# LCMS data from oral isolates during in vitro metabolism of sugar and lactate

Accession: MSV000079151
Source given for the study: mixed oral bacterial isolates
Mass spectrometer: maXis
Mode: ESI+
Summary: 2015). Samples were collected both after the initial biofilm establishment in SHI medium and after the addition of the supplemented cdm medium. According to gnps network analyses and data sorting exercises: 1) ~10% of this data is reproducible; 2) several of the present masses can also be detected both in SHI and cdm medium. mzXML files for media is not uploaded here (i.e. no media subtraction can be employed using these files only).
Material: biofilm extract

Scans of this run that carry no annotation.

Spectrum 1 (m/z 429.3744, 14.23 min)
Large (over 15%) at m/z 429.3714 391.3748 390.3699 226.9522.
Small (up to 15%) at m/z 411.1840 409.3539 408.3841 390.4323 385.3009 294.9338 263.0850 235.0931 231.1732 219.0277 213.1534 205.1154 191.1094 188.1136 177.0887 172.1081 167.0880 165.0926 163.1153 163.0736 158.9612 151.1322 140.0779 138.0993.

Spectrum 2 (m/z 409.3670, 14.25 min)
Large (over 15%) at m/z 409.3647.
Small (up to 15%) at m/z 407.3447 406.3316 383.3463 379.3038 349.3471 325.2495 324.3314 297.2488 285.2466 284.2399 283.2301 270.9732 259.2404 226.2584 219.2516 189.1605 187.1458 174.1402 173.1285 172.1239 156.0903 147.1126 145.1087 142.0706 137.1328 135.0030 118.0450.

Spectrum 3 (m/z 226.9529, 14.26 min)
Large (over 15%) at m/z 225.1434 212.1146 208.1709 195.0912 184.2036 172.1161 170.1453 166.1659 166.0658 161.9700 158.9606 158.0930 154.1714 142.1727 128.1064 122.8720 90.9832.

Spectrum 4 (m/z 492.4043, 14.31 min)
Large (over 15%) at m/z 492.4015 490.5036 490.4361 490.3155 489.4158 256.2663 242.2481 168.9964 167.9902.
Small (up to 15%) at m/z 490.3589 475.5019 473.3951 453.3287 451.3492 448.3804 311.3139 310.3145 298.3098 270.3099 270.2856 254.2815 251.1621 242.2865 218.1067 206.1084 195.1689 169.9920 166.0734.

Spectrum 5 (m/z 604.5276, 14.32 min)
Large (over 15%) at m/z 604.5273 602.5696 602.5377 602.5267 602.4915 601.5299 601.4879 601.4480 562.4605 561.3541 557.5041 520.5565 445.8863 373.2320 321.2399 311.2021 265.9547 226.9473 206.0941 173.1200 169.0980 151.1310 150.1268 135.0033 122.0922.
Small (up to 15%) at m/z 563.4176 329.1986 136.1085.

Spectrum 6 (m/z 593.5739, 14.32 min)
Large (over 15%) at m/z 593.5776 591.5703 591.4778 591.4695 591.4125 590.5632 590.4082 554.4008 553.3941 551.4185 548.4866 323.2533 310.3106 150.1273 149.0913.
Small (up to 15%) at m/z 590.9089 590.5049 590.0578 535.2893 478.4226 392.9008 392.4000 389.2014 357.1765 339.2044 288.2255 191.1803 123.1147.

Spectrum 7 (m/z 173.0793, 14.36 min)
Large (over 15%) at m/z 173.0790.
Small (up to 15%) at m/z 171.1098 160.1088 159.0922 156.0801 145.0777 143.0663 135.1049 132.0810 107.9625.

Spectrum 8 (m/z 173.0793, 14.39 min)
Large (over 15%) at m/z 173.0784 160.0936.
Small (up to 15%) at m/z 159.1080 159.0879 158.0804 156.0787 145.0776 135.1034 134.0967 115.0543.

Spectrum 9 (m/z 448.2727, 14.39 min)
Large (over 15%) at m/z 448.2703 445.3478 282.2815 167.9943.
Small (up to 15%) at m/z 446.4074 446.3473 445.3110 426.3458 407.3260 405.3333 399.3932 381.2863 345.2341 290.1852 263.9819 243.9435 231.2126 226.9503 191.1804 169.9866 168.9983 156.1322 150.1284 149.1351 145.0992 135.0063 107.9707 91.0553.

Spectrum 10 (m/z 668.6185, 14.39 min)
Large (over 15%) at m/z 668.6100 666.5944 665.4867 629.4459 627.4351 532.4791 151.1302 150.1260 136.1131.
Small (up to 15%) at m/z 666.7878 666.6599 666.5258 665.5808 633.4419 628.4678 625.5294 625.4929 601.4362 530.4154 312.2935 311.2947 283.2582 226.9507 200.9497 183.1166 173.0742 164.1632 116.0684.

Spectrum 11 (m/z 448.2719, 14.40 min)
Large (over 15%) at m/z 448.2723 446.3482 445.3426 167.9922.
Small (up to 15%) at m/z 446.2905 407.3168 401.3608 389.3434 382.3031 381.3091 348.2658 308.1382 281.1676 279.0259 218.2040 202.9920 175.9546 171.1463 169.9845 168.9934 166.9931 163.1500 161.1303 161.0495 150.1285 133.1008 132.9861 95.0852.

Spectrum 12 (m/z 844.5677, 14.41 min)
Large (over 15%) at m/z 150.1277.
Small (up to 15%) at m/z 844.5754 842.5950 841.5114 823.2564 822.2460 779.5839 775.5670 774.5446 709.8540 643.4241 611.4547 499.4348 495.3692 491.9290 479.2813 423.2083 422.8932 345.2122 273.2321 261.1251 245.9759 242.1765 227.9566 226.9480 158.9651 151.1291 150.1570.

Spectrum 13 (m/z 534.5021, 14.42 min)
Large (over 15%) at m/z 534.4990 532.5437 532.4741 466.3742 465.3864 264.2729 150.1270.
Small (up to 15%) at m/z 531.3738 514.4274 491.4233 490.4206 466.4190 367.3808 327.0793 311.2937 284.3065 283.3038 282.2766 257.9318 252.2612 247.1634 226.9456 224.9642 208.0992 196.1100 179.1048 161.0394 135.0018.

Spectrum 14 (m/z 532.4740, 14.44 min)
Large (over 15%) at m/z 532.4771 530.4680 529.4614 466.3897 465.3907 226.9495 150.1254.
Small (up to 15%) at m/z 530.5233 513.3897 495.3695 495.2894 494.3022 493.3524 491.3755 491.3587 489.4173 463.3477 444.3334 437.3053 401.2332 363.1588 305.2593 294.0734 222.1196 196.1093 135.1012 123.0928 119.0853.

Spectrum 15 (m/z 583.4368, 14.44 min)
Large (over 15%) at m/z 583.4321 581.4301 282.2781 150.1287.
Small (up to 15%) at m/z 581.5887 581.4918 580.5788 580.4823 545.4633 543.4550 542.4555 541.4479 532.0167 499.3755 498.3680 496.3264 484.3355 298.2827 273.1663 237.0687 234.1788 226.9506 193.1033 175.0344 161.0975 158.9612 136.1104 109.1033.

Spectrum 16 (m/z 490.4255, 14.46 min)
Large (over 15%) at m/z 490.4250 488.4286 487.3838 449.3790 447.3565 352.9006 226.9527 195.0597 177.0484 158.9651.
Small (up to 15%) at m/z 487.4326 487.3426 451.2654 448.3554 336.1503 303.3118 297.1324 271.2422 232.1277 227.1876 217.1294 216.9206 215.1428 187.1460 167.9924 139.9791 135.0064 119.0853.

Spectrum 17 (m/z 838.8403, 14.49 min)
Large (over 15%) at m/z 836.6606 835.6572 702.8749 652.5905 634.8762 574.5172 566.8855 504.7726 281.1441 263.8301 227.9590 226.9521 217.1009 216.9212 184.0740 172.1161 158.9636 150.1259 146.9824.
Small (up to 15%) at m/z 836.7644 768.5803 537.9177 392.8973 267.0661 220.2047 151.1274 135.1058 135.0018.

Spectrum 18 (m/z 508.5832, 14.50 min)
Large (over 15%) at m/z 508.5808 506.4720 282.2781 254.2473.
Small (up to 15%) at m/z 506.6121 469.3354 466.3782 465.3665 448.5046 328.3118 310.3083 304.9707 304.9081 301.2840 300.2910 284.3400 284.2964 272.2521 270.3120 257.2769 256.3011 255.2503 226.2182 216.9212 168.0001 135.0031 129.9920 95.0871.

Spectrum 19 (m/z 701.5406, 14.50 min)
Large (over 15%) at m/z 699.4804 563.5400 430.9221 362.9289 226.9500 184.0735 158.9635 150.1269 136.1129 135.1046.
Small (up to 15%) at m/z 698.6055 698.4170 682.6479 682.5959 658.1673 634.5483 633.5480 472.8935 461.3380 448.3149 325.2749 313.2808 264.2635 217.1176 185.0753 173.1176 172.1214 137.1119.

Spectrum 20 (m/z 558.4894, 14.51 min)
Large (over 15%) at m/z 558.4937 556.4882 556.4474 556.3655 555.4427 554.0959 519.4682 519.3702 515.4296 428.3084 404.2925 363.2650 354.8964 328.2753 327.3168 301.2934 293.8686 284.9141 254.2501 249.1887 226.9538 216.9257 203.9145 158.9625 150.1275 137.1096 136.1100 134.0945.

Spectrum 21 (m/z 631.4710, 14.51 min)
Large (over 15%) at m/z 631.4721 629.4585 362.9266 151.1296 150.1276.
Small (up to 15%) at m/z 629.5736 629.1071 628.4680 628.3485 620.2532 612.3187 593.4673 585.4941 554.4473 430.9165 343.2219 340.2061 329.2098 317.2065 313.2808 283.1700 226.9519 174.9502 172.1173 158.9600 149.9334 135.0982 122.0946.
